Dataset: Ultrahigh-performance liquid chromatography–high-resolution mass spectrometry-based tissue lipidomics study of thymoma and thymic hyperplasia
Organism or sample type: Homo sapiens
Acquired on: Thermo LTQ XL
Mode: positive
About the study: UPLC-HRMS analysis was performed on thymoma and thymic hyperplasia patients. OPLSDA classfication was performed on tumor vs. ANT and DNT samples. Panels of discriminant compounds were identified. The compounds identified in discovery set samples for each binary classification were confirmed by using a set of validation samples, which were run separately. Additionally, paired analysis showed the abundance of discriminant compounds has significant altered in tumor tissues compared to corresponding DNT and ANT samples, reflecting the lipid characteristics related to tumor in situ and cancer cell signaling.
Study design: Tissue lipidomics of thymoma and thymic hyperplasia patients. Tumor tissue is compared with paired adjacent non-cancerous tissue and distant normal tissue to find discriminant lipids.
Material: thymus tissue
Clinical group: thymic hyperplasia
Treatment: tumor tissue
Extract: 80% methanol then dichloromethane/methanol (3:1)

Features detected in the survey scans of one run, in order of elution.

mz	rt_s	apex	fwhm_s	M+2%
746.059	490	5.0e3	6	-
764.639	490	4.6e3	24	-
760.542	491	1.5e4	6	-
734.669	491	1.3e4	8	-
734.470	491	1.2e4	11	-
734.651	491	1.1e4	13	-
753.586	491	9.3e3	12	-
734.685	491	8.9e3	8	-
734.402	491	7.0e3	9	-
749.530	491	5.7e3	14	-
339.336	491	5.0e3	26	-
734.660	492	1.5e4	13	-
734.478	492	1.2e4	14	-
767.052	492	9.1e3	12	-
850.536	492	6.5e3	7	-
798.598	493	2.2e4	15	-
200.028	493	1.8e4	22	-
731.637	493	7.4e3	13	-
732.555	493	6.5e3	49	-
701.412	493	6.2e3	7	-
757.591	493	6.1e3	12	-
752.568	493	5.4e3	9	-
186.855	493	4.9e3	9	-
768.605	494	1.5e4	9	-
738.588	494	1.0e4	33	-
734.439	494	6.9e3	7	-
736.605	494	6.6e3	14	-
760.531	495	3.9e4	14	-
768.552	495	2.4e4	14	-
760.466	495	1.2e4	11	-
760.419	495	1.1e4	15	-
766.549	495	7.1e3	9	-
760.889	495	6.2e3	12	-
275.212	495	6.2e3	74	-
763.030	495	5.6e3	8	-
119.089	495	4.5e3	11	-
792.552	496	4.2e4	12	13
198.153	496	2.3e4	7	-
760.776	496	9.2e3	10	-
1143.924	496	8.9e3	13	-
800.102	496	8.7e3	32	-
400.271	496	8.3e3	17	-
305.303	496	5.7e3	10	-
762.638	496	5.2e3	5	-
760.688	497	2.2e4	12	-
760.478	497	1.8e4	12	-
760.434	497	1.4e4	14	-
771.577	497	1.3e4	6	-
761.678	497	1.1e4	6	-
190.400	497	1.0e4	17	-
565.538	497	9.9e3	12	-
761.435	497	7.4e3	13	-
760.818	497	6.7e3	14	-
1146.839	497	4.5e3	8	-
522.596	497	4.5e3	26	-
844.535	498	1.4e4	17	-
760.381	498	1.4e4	9	-
828.558	498	9.9e3	9	-
760.369	498	9.7e3	5	-
760.344	498	7.5e3	9	-
761.399	498	6.9e3	8	-
190.274	498	6.3e3	8	-
760.909	498	5.3e3	9	-
761.000	498	5.1e3	6	-
1166.912	498	4.8e3	6	-
943.846	498	4.5e3	9	-
798.540	499	3.6e4	13	-
198.154	499	2.6e4	16	-
761.504	499	2.2e4	8	-
761.643	499	1.6e4	9	-
811.558	499	1.1e4	8	-
682.490	499	1.1e4	14	-
779.556	499	8.9e3	10	-
760.843	499	8.5e3	9	-
761.456	499	8.2e3	9	-
876.552	499	8.1e3	13	-
760.286	499	8.0e3	13	-
760.329	499	6.4e3	6	-
790.547	499	5.8e3	12	-
198.235	499	4.9e3	26	-
564.535	500	2.7e4	10	-
190.149	500	2.2e4	17	-
761.681	500	1.4e4	6	-
761.667	500	1.4e4	6	-
810.537	500	1.2e4	10	-
429.502	500	9.4e3	24	-
760.357	500	7.3e3	12	-
315.549	500	5.0e3	21	-
832.581	501	4.8e4	12	-
761.614	501	4.1e4	17	-
760.519	501	3.8e4	12	-
399.769	501	2.2e4	11	-
761.652	501	2.0e4	13	-
810.524	501	1.7e4	9	-
810.673	501	1.5e4	9	-
930.604	501	1.2e4	11	-
810.511	501	1.1e4	8	-
429.494	501	1.1e4	7	-
797.086	501	8.6e3	8	-
761.448	501	7.8e3	9	-
618.472	501	6.4e3	8	-
795.573	501	6.3e3	18	-
760.923	501	6.3e3	11	-
760.295	501	6.0e3	7	-
810.766	501	5.7e3	5	-
726.527	501	5.4e3	11	-
196.252	501	5.4e3	6	-
760.541	502	4.5e4	11	-
198.156	502	2.4e4	9	-
848.555	502	1.6e4	13	-
174.055	502	5.6e3	22	-
241.593	502	4.9e3	8	-
760.662	502	3.5e4	13	-
770.622	502	1.5e4	9	-
805.067	502	1.1e4	6	-
760.866	502	7.4e3	12	-
762.668	502	5.7e3	8	-
202.904	502	5.2e3	13	-
133.105	502	4.7e3	15	-
1160.347	502	4.6e3	13	-
833.584	503	2.5e4	10	-
760.463	503	1.0e4	6	-
273.494	503	9.0e3	19	-
338.335	503	8.2e3	11	-
760.409	503	7.1e3	6	-
880.590	503	6.7e3	21	-
783.636	504	2.0e4	19	-
738.542	504	1.9e4	13	-
200.030	504	1.6e4	10	-
202.653	504	1.0e4	13	-
794.570	504	7.7e3	11	-
761.512	504	7.2e3	6	-
810.495	504	6.8e3	6	-
796.585	504	6.0e3	14	-
760.679	505	1.1e4	6	-
771.572	505	9.3e3	6	-
804.565	505	6.8e3	12	-
231.116	505	6.4e3	106	-
1022.833	505	6.2e3	20	-
810.636	506	5.6e4	12	-
639.495	506	3.2e4	10	-
655.469	506	2.8e4	14	-
811.630	506	2.8e4	16	-
384.356	506	2.3e4	21	-
734.547	506	1.9e4	20	-
762.572	506	1.5e4	4	-
452.482	506	1.5e4	11	-
424.777	506	8.8e3	19	-
762.631	506	6.2e3	5	-
239.147	506	4.6e3	25	-
662.571	507	9.9e3	11	-
613.479	508	8.0e3	11	-
186.149	508	6.4e3	14	-
788.625	509	1.1e4	11	-
796.620	510	3.2e4	15	18
137.107	510	5.9e3	23	-
734.522	510	5.0e3	16	-
241.598	510	4.6e3	10	-
338.330	511	1.1e4	33	-
384.367	511	7.2e3	17	-
943.839	511	7.1e3	18	-
629.454	511	6.5e3	10	-
809.651	512	3.3e4	17	-
810.567	512	1.3e4	9	-
906.604	512	6.4e3	18	-
786.650	512	6.4e3	9	-
238.095	512	4.7e3	12	-
921.858	512	4.4e3	9	-
384.325	513	6.3e3	21	-
339.332	513	4.5e3	6	-
760.608	514	3.2e4	5	-
111.091	514	6.5e3	17	-
700.545	514	6.0e3	11	-
760.503	514	5.2e3	11	-
783.608	514	4.9e3	12	-
265.144	514	4.6e3	9	-
296.259	514	4.4e3	8	-
275.277	515	5.2e3	20	-
194.117	515	5.1e3	30	-
676.678	515	4.6e3	14	-
583.577	515	4.6e3	9	-
810.648	516	1.8e4	9	-
734.609	516	1.3e4	10	-
782.603	516	1.0e4	13	-
100.075	516	8.4e3	8	-
760.701	516	4.4e3	6	-
818.603	517	7.9e3	11	-
168.123	517	5.2e3	16	-
756.590	518	3.1e4	15	-
151.035	518	9.5e3	9	-
537.534	518	7.3e3	13	-
452.384	518	5.0e3	15	-
764.639	519	7.2e3	38	-
359.371	519	6.7e3	27	-
1047.794	519	5.2e3	10	-
305.303	519	4.9e3	20	-
124.039	519	4.9e3	21	-
726.563	520	5.1e3	7	-
406.339	520	4.9e3	6	-
734.550	522	1.5e4	17	-
